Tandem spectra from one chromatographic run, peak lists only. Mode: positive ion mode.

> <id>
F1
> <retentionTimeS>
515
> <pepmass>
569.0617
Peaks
[81.0310, 45]
[117.0940, 43]
[144.0663, 42]
[158.9601, 45]
[184.8872, 45]
[204.1511, 42]
[215.1408, 55]
[233.1777, 58]
[245.1739, 48]
[282.2762, 100]
[291.2132, 45]
[331.2134, 46]
[338.1196, 66]
[365.2143, 48]
[431.1988, 51]
[515.3265, 45]
[515.4399, 43]
[527.5299, 49]

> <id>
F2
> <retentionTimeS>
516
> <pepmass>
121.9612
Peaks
[82.0568, 86]
[98.9505, 93]
[105.0690, 100]

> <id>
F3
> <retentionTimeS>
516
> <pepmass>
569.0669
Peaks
[81.0314, 46]
[117.0890, 41]
[157.1000, 60]
[169.0373, 40]
[195.9703, 45]
[215.1443, 61]
[233.1698, 58]
[244.1684, 65]
[252.8800, 40]
[273.1898, 41]
[300.2849, 47]
[305.8862, 46]
[337.1041, 78]
[338.0996, 50]
[343.0055, 39]
[362.9249, 60]
[565.5667, 41]
[567.3511, 100]

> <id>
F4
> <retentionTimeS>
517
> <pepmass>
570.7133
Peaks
[80.9501, 3]
[81.0316, 5]
[99.0801, 4]
[117.0878, 5]
[184.8914, 5]
[185.1130, 4]
[186.1231, 7]
[233.1734, 9]
[244.1478, 4]
[267.1819, 4]
[282.2755, 4]
[291.2167, 6]
[313.2041, 4]
[337.1033, 9]
[342.2192, 5]
[568.4001, 8]
[568.5682, 7]
[570.7189, 100]

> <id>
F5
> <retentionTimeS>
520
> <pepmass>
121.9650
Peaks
[83.0606, 12]
[95.0568, 5]
[103.9607, 10]
[119.9832, 5]
[120.0819, 7]
[121.9657, 100]

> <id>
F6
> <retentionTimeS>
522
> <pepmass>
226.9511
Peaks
[90.9770, 100]
[117.9829, 7]
[119.9774, 6]
[143.9570, 6]
[147.0454, 6]
[155.0427, 9]
[155.0674, 7]
[158.9665, 21]
[161.9689, 6]
[163.9663, 14]
[172.0741, 7]
[179.9791, 6]
[182.0587, 6]
[184.1388, 6]
[184.2123, 8]
[186.0587, 9]
[196.0747, 9]
[200.0917, 7]

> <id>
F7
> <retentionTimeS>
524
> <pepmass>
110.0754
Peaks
[83.0612, 24]
[88.0056, 25]
[97.0096, 100]
[106.0191, 39]
[107.0095, 22]

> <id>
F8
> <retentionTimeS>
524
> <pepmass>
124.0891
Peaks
[83.0608, 3]
[84.0450, 1]
[124.0866, 100]

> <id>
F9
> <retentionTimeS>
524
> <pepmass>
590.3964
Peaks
[117.0913, 22]
[140.0653, 10]
[158.9620, 14]
[175.1311, 11]
[186.1222, 10]
[226.9541, 14]
[236.2406, 11]
[244.1603, 9]
[252.8755, 9]
[263.9622, 9]
[310.3100, 10]
[394.9613, 9]
[584.0605, 9]
[587.5489, 100]
[588.3837, 29]
[588.5472, 38]
[588.8767, 9]
[590.4044, 98]

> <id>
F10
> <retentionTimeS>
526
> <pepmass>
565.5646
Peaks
[125.0999, 13]
[146.1119, 10]
[175.1301, 16]
[185.1142, 12]
[226.9272, 11]
[281.2914, 28]
[282.2803, 100]
[283.2884, 31]
[299.3015, 19]
[309.3283, 16]
[310.3159, 98]
[311.3157, 17]
[327.3348, 22]
[337.1035, 31]
[338.1169, 15]
[562.3626, 15]
[563.3777, 47]
[563.5330, 13]

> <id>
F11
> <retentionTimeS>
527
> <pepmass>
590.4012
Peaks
[117.0915, 12]
[175.1299, 6]
[184.8916, 3]
[186.1286, 6]
[244.1618, 4]
[264.2684, 5]
[267.1779, 4]
[291.2160, 7]
[331.2276, 5]
[337.1055, 7]
[346.7869, 4]
[576.5699, 4]
[587.4225, 5]
[587.5471, 83]
[588.3780, 10]
[588.5522, 39]
[588.7505, 5]
[590.4007, 100]

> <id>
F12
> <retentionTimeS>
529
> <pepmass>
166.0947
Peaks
[82.0261, 2]
[83.0605, 2]
[84.0451, 5]
[107.0673, 2]
[108.0570, 2]
[121.0702, 3]
[123.0947, 3]
[124.0869, 100]
[125.0671, 5]
[125.0871, 4]
[132.0705, 2]
[136.0972, 1]
[148.0907, 8]
[149.0934, 3]
[166.0971, 73]

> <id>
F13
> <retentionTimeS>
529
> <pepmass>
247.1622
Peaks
[80.9482, 5]
[123.0454, 2]
[124.0629, 2]
[124.0863, 100]
[125.0896, 12]
[125.1448, 3]
[148.0755, 2]
[151.9848, 2]
[161.1034, 3]
[165.1119, 2]
[184.8858, 2]
[187.0905, 2]
[188.1000, 3]
[189.1130, 2]
[190.0974, 2]
[191.1103, 3]
[206.1387, 10]
[230.1376, 3]

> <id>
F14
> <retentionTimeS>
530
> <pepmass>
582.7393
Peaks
[87.0500, 44]
[117.0907, 72]
[146.1127, 39]
[179.0813, 39]
[186.1264, 100]
[195.9710, 57]
[233.1562, 37]
[244.1725, 41]
[267.1812, 45]
[282.2772, 45]
[320.8603, 43]
[337.0938, 45]
[343.1340, 35]
[346.7520, 38]
[466.3054, 49]
[487.3286, 38]
[573.3956, 43]
[579.8795, 45]

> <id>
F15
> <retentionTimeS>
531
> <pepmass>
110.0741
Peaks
[88.0030, 4]
[93.0456, 3]
[97.0085, 16]
[106.0150, 21]
[110.0709, 100]

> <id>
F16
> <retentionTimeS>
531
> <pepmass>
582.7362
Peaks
[81.0276, 59]
[117.0897, 59]
[157.1056, 53]
[175.1291, 37]
[184.8924, 100]
[226.9557, 49]
[233.1755, 42]
[247.8275, 39]
[284.8094, 35]
[302.1928, 37]
[331.9511, 45]
[337.1096, 49]
[351.7271, 38]
[365.1331, 47]
[441.9253, 39]
[473.2653, 34]
[545.3631, 35]
[561.3553, 35]

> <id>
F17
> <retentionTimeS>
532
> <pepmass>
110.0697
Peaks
[79.0020, 5]
[88.0046, 14]
[93.0452, 5]
[97.0098, 10]
[98.0063, 4]
[103.0123, 5]
[106.0160, 21]
[110.0701, 100]

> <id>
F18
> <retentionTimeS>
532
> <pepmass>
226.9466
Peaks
[90.9767, 100]
[127.9712, 3]
[139.9881, 3]
[158.9645, 13]
[179.9819, 4]
[184.9840, 4]
[186.9823, 4]
[187.1073, 5]
[189.1141, 4]
[198.1507, 4]
[201.0760, 4]
[211.1348, 3]

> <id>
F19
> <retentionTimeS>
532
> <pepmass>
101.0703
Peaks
[83.0861, 11]
[101.0704, 100]

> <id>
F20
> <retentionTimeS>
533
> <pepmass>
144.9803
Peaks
[121.9652, 100]
[122.9670, 2]
[123.9636, 3]
[131.9602, 10]
[144.9816, 24]

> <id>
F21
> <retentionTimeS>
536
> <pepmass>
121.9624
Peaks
[81.0460, 57]
[82.0632, 45]
[83.0579, 73]
[98.9490, 100]

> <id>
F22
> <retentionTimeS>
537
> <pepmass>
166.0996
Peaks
[83.0617, 5]
[84.0448, 4]
[84.0605, 2]
[115.9210, 2]
[121.0725, 2]
[121.9715, 2]
[123.0919, 3]
[124.0426, 2]
[124.0868, 85]
[125.0782, 11]
[126.0766, 2]
[147.9362, 2]
[148.0880, 5]
[148.1357, 1]
[149.0582, 2]
[149.0803, 11]
[150.0724, 3]
[166.0975, 100]

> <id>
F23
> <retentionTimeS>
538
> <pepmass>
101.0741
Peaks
[83.0282, 3]
[83.0895, 5]
[101.0711, 100]

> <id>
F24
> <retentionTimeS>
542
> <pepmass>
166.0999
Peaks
[83.0601, 4]
[84.0442, 5]
[85.0447, 2]
[107.0635, 3]
[109.0746, 2]
[123.0940, 4]
[124.0865, 90]
[125.0876, 11]
[126.0900, 3]
[146.0853, 2]
[147.0886, 2]
[148.0872, 11]
[149.0620, 2]
[149.0875, 2]
[150.0602, 2]
[150.0951, 2]
[166.0969, 100]

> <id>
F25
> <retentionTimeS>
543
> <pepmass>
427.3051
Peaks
[80.9505, 7]
[87.0572, 8]
[90.9768, 35]
[147.0040, 6]
[158.9652, 11]
[162.9959, 7]
[184.8887, 13]
[191.0254, 9]
[196.9749, 7]
[199.0023, 7]
[221.0367, 9]
[221.1518, 7]
[226.9533, 31]
[312.8306, 9]
[378.9543, 8]
[425.2148, 22]
[425.3079, 7]
[427.3027, 100]

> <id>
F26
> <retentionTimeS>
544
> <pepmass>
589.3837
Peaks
[81.0322, 6]
[184.8896, 9]
[189.1233, 3]
[264.2704, 3]
[272.9935, 4]
[277.9908, 4]
[298.9357, 3]
[309.3205, 3]
[317.8867, 4]
[331.9483, 5]
[337.1025, 6]
[340.8728, 3]
[353.8126, 3]
[420.7908, 6]
[554.3696, 3]
[575.8002, 3]
[587.5488, 100]
[589.3776, 30]

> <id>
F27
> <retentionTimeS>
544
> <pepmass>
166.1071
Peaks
[81.0448, 2]
[83.0611, 3]
[84.0442, 7]
[107.0590, 3]
[108.0666, 3]
[109.0742, 2]
[123.0905, 4]
[123.9107, 2]
[124.0861, 100]
[125.0736, 8]
[126.0592, 3]
[126.0836, 4]
[137.1109, 2]
[137.9678, 2]
[147.0950, 3]
[148.0864, 12]
[149.0810, 5]
[150.0644, 4]

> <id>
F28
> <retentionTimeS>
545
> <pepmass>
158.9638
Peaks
[90.9774, 100]
[91.0597, 7]
[108.9905, 5]
[123.1127, 6]
[131.0861, 6]
[153.9833, 8]

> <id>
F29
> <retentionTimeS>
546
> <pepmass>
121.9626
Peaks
[78.9769, 4]
[90.9390, 3]
[91.0543, 5]
[103.9599, 3]
[121.9655, 100]

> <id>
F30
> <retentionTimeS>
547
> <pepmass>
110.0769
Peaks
[82.9360, 59]
[88.0052, 100]
[106.0152, 77]
[108.0818, 74]

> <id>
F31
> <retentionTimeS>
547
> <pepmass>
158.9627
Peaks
[90.9769, 100]
[118.9604, 8]

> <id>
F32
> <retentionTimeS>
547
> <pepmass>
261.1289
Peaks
[126.0299, 5]
[138.1020, 7]
[138.1292, 7]
[148.0069, 5]
[179.0974, 6]
[187.0974, 6]
[188.0799, 6]
[215.9978, 8]
[226.8952, 5]
[233.1077, 6]
[259.1915, 4]
[261.1298, 100]

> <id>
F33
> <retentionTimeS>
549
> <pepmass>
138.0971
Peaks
[80.0509, 82]
[82.0640, 82]
[93.0662, 82]
[96.0534, 82]
[96.0801, 100]
[98.0606, 89]
[99.0907, 71]
[121.0764, 61]

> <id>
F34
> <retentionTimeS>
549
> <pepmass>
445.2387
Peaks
[101.0999, 7]
[119.0016, 5]
[125.9764, 5]
[158.9645, 5]
[175.9569, 5]
[179.0684, 5]
[195.9771, 6]
[215.0866, 6]
[259.0366, 6]
[263.9553, 10]
[315.0701, 8]
[331.9451, 11]
[345.1750, 7]
[392.1931, 7]
[399.2290, 14]
[443.2824, 9]
[443.3335, 76]
[445.2369, 100]

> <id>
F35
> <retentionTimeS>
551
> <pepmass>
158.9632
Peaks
[87.0912, 11]
[90.9759, 100]
[117.9614, 6]
[118.0887, 9]
[143.0585, 6]

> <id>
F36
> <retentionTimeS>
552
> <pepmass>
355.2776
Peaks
[75.0293, 5]
[87.9786, 4]
[88.0488, 4]
[90.9759, 11]
[124.0831, 3]
[158.9653, 6]
[211.0495, 3]
[211.1045, 3]
[213.1068, 3]
[219.0189, 3]
[222.9550, 3]
[234.1274, 3]
[241.0437, 4]
[242.8455, 4]
[296.1861, 4]
[310.8271, 4]
[353.1802, 7]
[355.2825, 100]

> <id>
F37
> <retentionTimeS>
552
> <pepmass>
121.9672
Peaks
[80.9410, 3]
[103.9562, 3]
[107.0737, 6]
[121.9662, 100]

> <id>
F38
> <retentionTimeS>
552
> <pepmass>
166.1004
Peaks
[81.0435, 4]
[83.0579, 2]
[84.0451, 2]
[85.0385, 3]
[107.0468, 2]
[122.0820, 2]
[124.0865, 90]
[125.0813, 19]
[126.0928, 5]
[127.0815, 2]
[148.0889, 8]
[149.0805, 3]
[151.0107, 2]
[166.0977, 100]

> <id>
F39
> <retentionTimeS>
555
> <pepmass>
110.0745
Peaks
[89.3163, 6]
[98.0074, 7]
[99.5139, 4]
[108.5147, 8]
[110.0721, 100]

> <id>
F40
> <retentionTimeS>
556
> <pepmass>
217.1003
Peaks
[80.9475, 100]
[82.9439, 17]
[90.9772, 55]
[98.0694, 9]
[133.0761, 9]
[136.0581, 14]
[148.0081, 15]
[160.0833, 21]
[174.1005, 9]
[187.0941, 17]
[189.0925, 8]
[215.1309, 8]

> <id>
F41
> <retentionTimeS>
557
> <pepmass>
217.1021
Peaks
[80.9478, 5]
[90.9626, 6]
[90.9786, 13]
[95.1056, 5]
[96.8638, 3]
[108.9863, 4]
[121.0764, 4]
[134.0741, 4]
[135.0908, 4]
[137.0812, 4]
[142.0837, 3]
[145.0763, 4]
[148.0011, 3]
[148.9350, 3]
[161.0695, 3]
[173.0469, 6]
[177.1001, 3]
[217.1036, 100]

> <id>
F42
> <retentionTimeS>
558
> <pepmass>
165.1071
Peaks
[80.0401, 3]
[83.0615, 13]
[84.0436, 2]
[97.0755, 3]
[105.0339, 4]
[106.0663, 2]
[107.0600, 3]
[116.0352, 2]
[119.9743, 2]
[121.0773, 2]
[124.0868, 100]
[125.0672, 10]
[125.0884, 14]
[134.0681, 3]
[137.8390, 3]
[138.0657, 2]
[148.0863, 8]

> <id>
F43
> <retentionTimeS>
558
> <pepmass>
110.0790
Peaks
[82.0562, 40]
[83.0591, 35]
[97.0095, 100]

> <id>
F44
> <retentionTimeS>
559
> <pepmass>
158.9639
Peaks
[90.9766, 100]
[115.9632, 4]
[118.0660, 6]
[121.9651, 3]

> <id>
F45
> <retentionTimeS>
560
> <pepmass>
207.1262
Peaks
[124.0861, 8]
[125.0828, 7]
[138.9769, 9]
[146.9718, 8]
[148.0867, 17]
[148.1245, 11]
[149.0052, 8]
[149.0904, 8]
[150.0643, 11]
[161.0645, 8]
[165.0783, 9]
[165.1118, 45]
[166.0903, 15]
[166.1110, 28]
[168.0819, 7]
[179.1326, 11]
[190.0512, 8]
[207.1250, 100]

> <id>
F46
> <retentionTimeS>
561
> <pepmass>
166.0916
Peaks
[84.0228, 2]
[84.0434, 4]
[121.0746, 4]
[124.0414, 2]
[124.0531, 3]
[124.0866, 100]
[125.0745, 10]
[126.0964, 2]
[138.1016, 4]
[138.1714, 2]
[147.0858, 3]
[148.0608, 2]
[148.0846, 5]
[149.0861, 2]

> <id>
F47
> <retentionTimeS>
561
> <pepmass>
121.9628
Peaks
[80.9386, 3]
[103.9518, 3]
[107.0583, 4]
[121.9651, 100]

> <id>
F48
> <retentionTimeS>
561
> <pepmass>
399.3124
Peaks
[87.9766, 4]
[89.0599, 3]
[122.9853, 3]
[165.0798, 3]
[170.0401, 3]
[217.1228, 2]
[255.0133, 3]
[261.0706, 3]
[272.1486, 3]
[282.8256, 2]
[295.8980, 2]
[300.1414, 4]
[320.1749, 4]
[342.0964, 3]
[363.0132, 3]
[397.1260, 3]
[397.2831, 4]
[399.3066, 100]

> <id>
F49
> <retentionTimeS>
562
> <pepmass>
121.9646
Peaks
[80.9382, 2]
[93.0465, 3]
[100.9418, 3]
[121.9654, 100]

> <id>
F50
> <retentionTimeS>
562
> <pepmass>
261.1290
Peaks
[90.9631, 4]
[90.9774, 6]
[91.9717, 9]
[126.0273, 5]
[136.0844, 5]
[148.8478, 5]
[152.0945, 5]
[160.0943, 11]
[162.1026, 5]
[187.0741, 6]
[188.1003, 12]
[189.0834, 12]
[207.1742, 8]
[218.1267, 4]
[256.8774, 4]
[261.1288, 100]

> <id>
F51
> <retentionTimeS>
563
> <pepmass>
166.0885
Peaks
[81.0429, 2]
[83.0594, 8]
[85.0415, 2]
[107.0578, 4]
[107.0741, 2]
[122.0757, 3]
[123.0774, 3]
[123.0924, 2]
[124.0644, 2]
[124.0865, 100]
[125.0836, 14]
[126.0843, 2]
[137.0793, 2]
[138.0811, 2]
[148.0857, 8]
[149.0776, 4]
[150.0646, 2]
[151.0106, 2]

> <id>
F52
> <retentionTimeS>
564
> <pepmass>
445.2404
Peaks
[90.9773, 8]
[105.0089, 6]
[115.0717, 4]
[133.0867, 5]
[149.0564, 4]
[158.9653, 7]
[174.0320, 5]
[179.0733, 6]
[185.9956, 4]
[195.9725, 12]
[202.8899, 4]
[227.0394, 7]
[242.9389, 5]
[243.9494, 4]
[399.2308, 17]
[443.2228, 11]
[443.3363, 62]
[445.2358, 100]

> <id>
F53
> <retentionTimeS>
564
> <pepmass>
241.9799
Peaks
[99.1207, 67]
[100.0742, 40]
[106.9506, 39]
[107.9492, 51]
[107.9691, 28]
[111.0788, 44]
[113.1359, 39]
[136.0471, 44]
[144.0570, 42]
[162.1008, 46]
[195.9720, 58]
[200.0909, 40]
[201.1181, 100]
[203.1507, 70]
[215.0574, 42]
[216.1639, 70]

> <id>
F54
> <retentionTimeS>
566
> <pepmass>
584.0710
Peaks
[87.0442, 17]
[101.0728, 10]
[101.0953, 11]
[134.9813, 10]
[185.1137, 10]
[195.9746, 13]
[203.1003, 12]
[235.9564, 14]
[239.1222, 10]
[264.1902, 10]
[303.9532, 10]
[331.9445, 13]
[368.9483, 13]
[399.9300, 25]
[530.3469, 10]
[565.2690, 16]
[581.3303, 24]
[582.3701, 100]

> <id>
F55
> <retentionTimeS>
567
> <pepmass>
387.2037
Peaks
[80.9477, 44]
[87.9674, 20]
[89.0597, 19]
[107.9553, 16]
[148.0116, 17]
[152.0116, 15]
[158.9497, 16]
[158.9716, 24]
[183.0609, 17]
[184.8866, 15]
[213.9880, 24]
[251.0952, 19]
[252.8439, 15]
[295.1527, 22]
[331.1049, 17]
[341.1892, 31]
[385.1643, 25]
[385.2541, 100]

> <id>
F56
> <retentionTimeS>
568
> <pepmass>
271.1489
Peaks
[107.0586, 15]
[125.0789, 19]
[135.0041, 35]
[149.0887, 21]
[159.0917, 21]
[167.0859, 21]
[184.8854, 29]
[189.1080, 35]
[203.0636, 20]
[204.9866, 15]
[211.1315, 18]
[212.1469, 20]
[216.0075, 24]
[227.1644, 15]
[230.1402, 100]
[231.0003, 17]
[231.1145, 35]
[269.1416, 15]

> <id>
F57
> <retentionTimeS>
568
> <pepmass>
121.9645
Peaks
[80.9368, 3]
[81.0531, 3]
[106.0644, 2]
[120.0860, 3]
[121.9660, 100]

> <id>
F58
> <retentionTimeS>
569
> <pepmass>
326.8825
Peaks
[90.9766, 100]
[121.0631, 5]
[137.0538, 6]
[158.9616, 55]
[159.9636, 6]
[179.0688, 9]
[180.9789, 5]
[190.0145, 5]
[191.0578, 5]
[247.8227, 7]
[269.1491, 6]
[271.9174, 6]
[309.2250, 5]
[309.7091, 6]
[324.1802, 5]
[325.0960, 4]
[325.1571, 11]
[325.1948, 9]

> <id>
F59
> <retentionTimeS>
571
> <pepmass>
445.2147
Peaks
[80.9488, 9]
[90.9747, 14]
[137.0543, 7]
[195.9515, 6]
[219.0701, 9]
[226.9539, 19]
[252.8145, 10]
[259.0324, 7]
[309.9601, 7]
[321.2447, 8]
[331.9456, 10]
[389.1675, 7]
[399.2375, 12]
[400.2260, 7]
[407.4460, 7]
[440.9909, 11]
[443.2244, 6]
[443.3373, 100]

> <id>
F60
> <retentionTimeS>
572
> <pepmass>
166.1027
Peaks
[81.0389, 3]
[83.0562, 4]
[84.0202, 3]
[84.0450, 5]
[85.0278, 3]
[107.0583, 4]
[120.0802, 3]
[121.0792, 3]
[122.0740, 4]
[123.0799, 4]
[124.0866, 100]
[125.0813, 10]
[126.0541, 3]
[126.0774, 3]
[139.0971, 2]
[148.0851, 5]
[149.0571, 4]
[149.0842, 3]

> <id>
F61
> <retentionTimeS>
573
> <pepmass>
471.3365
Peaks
[90.9808, 9]
[95.0819, 8]
[152.9704, 9]
[170.0275, 9]
[184.8914, 12]
[190.0175, 12]
[211.0643, 8]
[211.1031, 8]
[233.0113, 7]
[292.9187, 9]
[297.1813, 8]
[337.1062, 17]
[421.1734, 8]
[457.2487, 7]
[468.2556, 9]
[469.3187, 13]
[469.3842, 12]
[471.3323, 100]

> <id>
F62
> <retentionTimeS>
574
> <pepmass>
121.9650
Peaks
[98.9513, 2]
[121.9659, 100]

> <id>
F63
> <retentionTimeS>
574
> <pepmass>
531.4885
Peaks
[90.9798, 16]
[152.9642, 10]
[158.9644, 6]
[175.9584, 5]
[195.9717, 4]
[217.0643, 5]
[225.0384, 6]
[226.9529, 35]
[253.0996, 4]
[314.9398, 5]
[337.0972, 7]
[367.0915, 4]
[374.9729, 5]
[436.9404, 13]
[463.8964, 4]
[468.2161, 5]
[529.3713, 7]
[531.4872, 100]

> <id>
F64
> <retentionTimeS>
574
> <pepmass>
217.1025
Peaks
[80.9480, 18]
[90.9766, 15]
[156.0578, 3]
[177.1161, 3]
[190.1243, 3]
[201.1129, 3]
[202.1189, 3]
[215.0891, 4]
[215.1506, 5]
[217.1049, 100]

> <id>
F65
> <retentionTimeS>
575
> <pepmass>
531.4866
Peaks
[90.9776, 8]
[158.9637, 8]
[185.8940, 3]
[190.0260, 3]
[190.1036, 3]
[216.9283, 3]
[226.9502, 24]
[229.0162, 3]
[263.9455, 3]
[296.0960, 3]
[315.8765, 3]
[331.9453, 4]
[362.9260, 3]
[364.0946, 4]
[385.8515, 3]
[436.9409, 3]
[465.2178, 3]
[531.4888, 100]

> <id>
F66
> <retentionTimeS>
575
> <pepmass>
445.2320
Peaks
[82.9421, 10]
[90.9781, 14]
[101.1175, 10]
[104.9939, 8]
[174.0643, 7]
[186.8874, 8]
[195.9693, 27]
[226.9552, 14]
[227.9623, 8]
[240.9673, 7]
[255.1169, 8]
[321.1775, 7]
[322.1526, 7]
[331.9511, 8]
[371.2229, 7]
[400.2300, 14]
[443.2337, 12]
[443.3320, 100]

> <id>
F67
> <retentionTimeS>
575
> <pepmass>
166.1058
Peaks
[81.0460, 4]
[83.0636, 3]
[84.0362, 2]
[98.0695, 2]
[107.0623, 7]
[119.0564, 2]
[120.9646, 2]
[121.0769, 2]
[122.0757, 3]
[123.0914, 5]
[124.0542, 2]
[124.0871, 100]
[125.0704, 16]
[138.0961, 1]
[148.0863, 8]
[150.0630, 2]
[150.0966, 3]
[164.2035, 4]

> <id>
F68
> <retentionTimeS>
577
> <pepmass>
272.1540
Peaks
[90.9770, 11]
[124.0867, 17]
[135.0023, 36]
[148.0878, 12]
[149.0646, 9]
[149.0896, 10]
[149.1111, 15]
[200.1087, 9]
[208.1135, 9]
[229.1019, 9]
[229.1362, 9]
[230.1401, 100]
[231.1322, 9]
[240.2394, 11]
[254.1511, 9]
[270.1584, 9]
[270.2813, 25]
[272.1561, 66]

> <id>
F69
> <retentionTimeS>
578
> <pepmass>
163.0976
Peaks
[89.9938, 7]
[116.0512, 8]
[117.9555, 9]
[118.9663, 6]
[118.9886, 9]
[121.0913, 7]
[122.0676, 7]
[124.0878, 20]
[143.9550, 5]
[146.0548, 5]
[147.0838, 8]
[148.0717, 7]
[148.0855, 6]
[163.0970, 100]

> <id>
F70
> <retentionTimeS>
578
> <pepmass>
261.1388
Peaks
[90.9749, 100]
[126.0254, 40]
[161.1034, 40]
[178.8478, 70]
[187.0937, 58]
[189.1114, 42]
[192.8748, 32]
[204.1719, 40]
[205.1166, 48]
[211.8752, 48]
[218.1369, 58]
[235.0777, 32]

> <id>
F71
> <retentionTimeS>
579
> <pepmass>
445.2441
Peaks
[107.9674, 14]
[147.0164, 9]
[179.0616, 9]
[195.9673, 23]
[226.9543, 9]
[243.9337, 10]
[263.9593, 21]
[303.9601, 10]
[315.0974, 19]
[316.1039, 9]
[331.9509, 13]
[333.1085, 17]
[389.1643, 11]
[399.2508, 13]
[399.9511, 9]
[400.2286, 11]
[443.2940, 33]
[443.3318, 100]

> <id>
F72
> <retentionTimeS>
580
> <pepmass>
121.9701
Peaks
[98.9522, 88]
[103.9547, 100]

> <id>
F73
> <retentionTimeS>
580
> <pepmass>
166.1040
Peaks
[83.0611, 6]
[95.0494, 2]
[109.0407, 2]
[122.0615, 2]
[123.0767, 2]
[124.0602, 3]
[124.0867, 100]
[125.0709, 29]
[140.1754, 5]
[148.0883, 8]

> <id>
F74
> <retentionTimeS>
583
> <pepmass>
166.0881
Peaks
[81.0445, 2]
[83.0618, 3]
[84.0409, 4]
[99.0911, 2]
[107.0608, 5]
[108.0072, 3]
[123.0883, 4]
[124.0414, 2]
[124.0859, 100]
[125.0817, 14]
[148.0782, 2]
[149.0889, 7]
[150.0666, 3]
[151.0030, 2]

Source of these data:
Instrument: impact
Sample: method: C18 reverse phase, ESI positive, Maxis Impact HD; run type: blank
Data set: Malawi Legume Study
Keywords: Stool, metabolomics
